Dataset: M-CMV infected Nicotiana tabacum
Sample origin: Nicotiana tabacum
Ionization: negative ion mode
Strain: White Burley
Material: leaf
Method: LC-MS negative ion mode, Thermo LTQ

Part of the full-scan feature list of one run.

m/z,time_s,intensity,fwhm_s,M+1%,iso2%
437.5,356,3.8e3,9,-,-
888.3,356,3.6e3,14,-,-
780.7,356,2.6e3,9,-,-
495.5,356,2.4e3,7,-,-
528.6,356,2.3e3,8,-,-
330.2,356,1.9e3,4,-,-
890.7,356,1.8e3,7,-,-
679.6,356,1.5e3,6,-,-
729.6,356,1.4e3,3,-,-
554.6,356,1.2e3,3,-,-
321.4,356,1.1e3,4,-,-
506.4,356,1.1e3,5,-,-
467.6,356,9.2e2,4,-,-
233.2,356,7.1e2,5,-,-
984.6,356,7.0e2,5,-,-
389.1,356,3.3e3,18,-,-
242.4,356,3.0e3,12,-,-
910.5,356,2.8e3,8,-,-
604.6,356,2.7e3,4,57,-
328.6,356,2.2e3,3,-,-
587.6,356,1.8e3,9,-,-
190.3,356,1.7e3,6,-,-
606.8,356,1.7e3,4,-,-
351.9,356,1.2e3,7,-,-
198.2,356,1.2e3,12,-,-
453.5,356,1.1e3,4,-,-
829.7,357,3.6e3,5,-,-
663.9,357,3.4e3,7,-,-
702.8,357,2.9e3,18,-,-
821.0,357,2.6e3,3,-,-
836.6,357,2.6e3,7,-,-
880.4,357,2.3e3,4,62,-
494.0,357,2.0e3,1,-,-
361.4,357,1.9e3,9,-,-
201.2,357,1.6e3,5,-,-
441.6,357,1.4e3,5,-,-
847.5,357,3.4e3,7,-,-
494.5,357,2.7e3,3,-,-
703.4,357,2.3e3,5,60,-
411.6,357,2.2e3,8,-,-
